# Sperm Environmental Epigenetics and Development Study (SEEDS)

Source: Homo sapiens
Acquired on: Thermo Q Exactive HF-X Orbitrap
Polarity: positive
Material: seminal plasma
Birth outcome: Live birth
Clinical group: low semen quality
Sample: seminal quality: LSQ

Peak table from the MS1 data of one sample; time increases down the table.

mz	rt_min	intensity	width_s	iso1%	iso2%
730.490	11.19	8.9e5	11	-	-
471.261	11.22	1.4e7	7	26	-
407.267	11.22	3.3e6	27	52	-
473.276	11.22	2.2e6	6	-	-
359.222	11.26	1.9e7	5	22	-
263.200	11.26	1.5e7	5	19	-
397.190	11.26	1.4e7	5	-	-
227.179	11.26	1.2e7	5	-	-
247.169	11.26	1.2e7	5	-	-
91.054	11.26	1.1e7	6	-	-
365.164	11.26	9.8e6	5	-	-
255.174	11.26	8.4e6	6	-	-
341.211	11.26	7.6e6	5	25	-
237.185	11.26	7.0e6	5	-	-
217.195	11.26	6.8e6	3	-	-
119.086	11.26	6.4e6	6	-	-
135.081	11.26	5.8e6	5	-	-
411.169	11.26	5.0e6	3	-	-
394.144	11.26	4.9e6	8	-	-
454.259	11.26	4.1e6	5	-	-
147.081	11.26	4.0e6	5	-	-
219.174	11.26	4.0e6	6	-	-
193.122	11.26	3.9e6	3	-	-
177.091	11.26	3.8e6	6	-	-
147.117	11.26	3.6e6	8	-	-
221.190	11.26	3.4e6	5	-	-
165.091	11.26	3.3e6	5	-	-
337.237	11.26	3.2e6	3	-	-
163.075	11.26	2.4e6	5	-	-
94.041	11.26	2.3e6	12	-	-
207.101	11.26	2.3e6	6	-	-
121.065	11.26	2.1e6	5	-	-
207.138	11.26	1.7e6	6	-	-
408.275	11.26	1.7e6	9	-	-
195.102	11.26	1.6e6	3	-	-
536.322	11.26	1.6e6	12	-	-
181.086	11.26	1.5e6	5	-	-
107.049	11.26	1.5e6	12	-	-
395.240	11.26	1.5e6	5	-	-
125.060	11.26	1.2e6	5	-	-
417.176	11.26	1.2e6	5	-	-
189.127	11.26	1.1e6	14	-	-
438.231	11.26	1.1e6	8	-	-
111.081	11.26	8.9e5	13	-	-
415.179	11.26	8.7e5	6	-	-
399.771	11.26	8.2e5	41	-	-
377.230	11.28	8.4e6	3	-	-
213.146	11.28	6.6e6	6	-	-
417.188	11.28	5.1e6	5	-	-
377.196	11.28	5.1e6	5	-	-
301.216	11.28	4.9e6	5	-	-
359.185	11.28	3.0e6	5	-	-
444.272	11.28	2.9e6	9	-	-
109.101	11.28	2.4e6	8	-	-
319.227	11.28	2.2e6	5	-	-
149.096	11.28	2.0e6	9	-	-
362.269	11.28	2.0e6	4	-	-
93.070	11.28	1.8e6	10	-	-
121.101	11.28	1.8e6	6	-	-
417.225	11.28	1.5e6	5	-	-
179.107	11.28	1.5e6	6	-	-
107.086	11.28	1.4e6	8	-	-
137.096	11.28	1.3e6	6	-	-
135.117	11.28	1.3e6	8	-	-
151.112	11.28	1.1e6	6	-	-
413.273	11.28	9.3e5	8	-	-
313.180	11.28	8.4e5	9	-	-
219.138	11.28	8.4e5	12	-	-
420.274	11.30	1.7e7	4	22	11
159.117	11.30	1.0e7	5	-	-
177.128	11.30	9.9e6	5	-	-
277.216	11.30	4.8e6	4	-	-
203.180	11.30	4.2e6	6	15	-
149.133	11.30	2.5e6	8	-	-
163.148	11.30	2.4e6	5	-	-
281.211	11.30	2.1e6	4	-	-
229.195	11.30	2.0e6	12	-	-
247.206	11.30	1.9e6	6	-	-
205.122	11.30	1.4e6	6	-	-
239.125	11.30	1.3e6	4	-	-
367.188	11.30	1.0e6	6	-	-
187.112	11.30	1.0e6	17	-	-
292.112	11.30	9.5e5	5	-	-
370.266	11.32	2.2e6	6	46	-
393.225	11.32	1.9e6	8	-	-
365.194	11.32	1.0e6	12	-	-
221.152	11.32	1.0e6	9	-	-
245.078	11.35	2.0e7	4	-	-
239.162	11.35	9.8e6	8	-	-
149.023	11.35	5.1e6	7	-	-
163.039	11.35	2.1e6	7	-	-
181.050	11.35	1.7e6	8	-	-
213.164	11.37	2.1e7	4	-	-
129.070	11.37	2.0e7	4	-	-
131.086	11.37	1.7e7	4	11	-
255.174	11.37	1.5e7	4	18	-
227.179	11.37	1.4e7	4	17	-
175.076	11.37	1.2e7	4	-	-
143.086	11.37	8.7e6	4	-	-
117.070	11.37	7.7e6	4	-	-
105.070	11.37	7.5e6	5	-	-
237.185	11.37	7.1e6	4	-	-
157.101	11.37	6.5e6	4	-	-
175.112	11.37	6.3e6	4	-	-
371.181	11.37	6.2e6	5	20	-
128.062	11.37	5.5e6	4	-	-
229.159	11.37	5.2e6	4	-	-
133.101	11.37	5.2e6	5	-	-
187.148	11.37	4.4e6	4	-	-
87.298	11.37	4.1e6	10	-	-
331.188	11.37	3.7e6	4	-	-
171.117	11.37	3.7e6	7	-	-
161.096	11.37	3.6e6	5	-	-
115.054	11.37	3.4e6	4	-	-
219.174	11.37	3.2e6	4	-	-
307.190	11.37	3.2e6	5	-	-
211.148	11.37	2.9e6	4	-	-
203.107	11.37	2.8e6	8	-	-
147.081	11.37	2.8e6	5	-	-
217.122	11.37	2.5e6	12	-	-
235.169	11.37	2.4e6	7	-	-
185.133	11.37	1.8e6	4	-	-
109.065	11.37	1.6e6	13	-	-
728.474	11.37	1.3e6	20	47	-
217.180	11.37	1.2e6	7	-	-
524.322	11.37	8.5e5	5	-	-
397.190	11.39	1.8e7	4	20	-
675.408	11.39	1.8e7	4	-	-
305.211	11.39	1.2e7	4	-	-
323.222	11.39	1.2e7	4	-	-
245.190	11.39	9.9e6	4	-	-
265.180	11.39	9.3e6	4	-	-
189.091	11.39	8.4e6	4	-	-
145.101	11.39	6.4e6	4	-	-
201.164	11.39	5.5e6	4	-	-
516.296	11.39	5.1e6	4	-	-
498.285	11.39	3.7e6	4	-	-
362.117	11.39	3.7e6	4	-	-
191.107	11.39	3.5e6	4	-	-
177.091	11.39	3.3e6	4	-	-
87.299	11.39	2.6e6	4	-	-
289.180	11.39	2.5e6	5	-	-
189.164	11.39	2.2e6	4	-	-
365.173	11.39	2.0e6	4	-	-
415.163	11.39	1.9e6	4	-	-
173.133	11.39	1.8e6	10	-	-
163.075	11.39	1.8e6	7	-	-
399.270	11.39	1.4e6	14	-	-
173.096	11.39	1.2e6	8	-	-
193.122	11.39	1.2e6	7	-	-
165.091	11.39	9.9e5	7	-	-
813.527	11.39	8.7e5	8	-	-
419.204	11.41	3.1e6	6	-	-
471.260	11.41	2.6e6	4	-	-
504.296	11.41	2.0e6	6	-	-
317.211	11.44	1.3e7	4	21	-
299.200	11.44	9.6e6	4	22	-
335.222	11.44	7.5e6	6	24	-
403.212	11.46	1.2e7	6	22	-
443.204	11.46	6.2e6	6	20	-
327.157	11.46	4.2e6	4	-	-
398.261	11.46	3.1e6	6	56	-
446.290	11.46	2.9e6	23	-	-
522.307	11.46	2.4e6	9	31	-
385.201	11.46	2.1e6	7	-	-
305.175	11.46	1.3e6	6	-	-
255.157	11.48	6.8e6	8	-	-
223.131	11.48	4.0e6	8	-	-
215.164	11.48	2.8e6	8	-	-
121.017	11.48	1.5e6	106	-	-
245.985	11.48	1.3e6	36	-	-
158.964	11.48	1.0e6	51	-	-
431.254	11.48	9.6e5	6	-	-
361.261	11.48	8.6e5	9	-	-
134.118	11.51	1.5e7	92	-	-
420.275	11.51	1.4e7	6	23	-
181.038	11.51	8.5e6	106	-	-
133.035	11.51	5.3e6	135	-	-
167.023	11.51	2.6e6	173	-	-
377.196	11.51	1.1e6	8	-	-
80.948	11.51	8.9e5	32	-	-
456.274	11.54	8.9e6	8	30	-
329.172	11.54	4.9e6	8	-	-
177.007	11.54	4.6e6	135	-	-
155.030	11.54	4.5e6	157	-	-
205.988	11.54	3.6e6	159	-	-
307.190	11.54	2.3e6	6	-	-
289.180	11.54	2.0e6	6	-	-
347.183	11.54	2.0e6	6	-	-
412.264	11.54	1.4e6	8	-	-
167.988	11.54	1.1e6	156	-	-
83.022	11.54	8.2e5	32	-	-
339.253	11.56	8.6e5	12	-	-
333.206	11.59	1.5e7	11	20	-
315.195	11.59	1.5e7	9	22	-
297.185	11.59	1.1e7	6	-	-
393.225	11.59	6.6e6	6	-	-
401.230	11.59	6.4e6	6	20	-
389.164	11.59	3.7e6	6	-	-
361.237	11.59	2.6e6	6	28	-
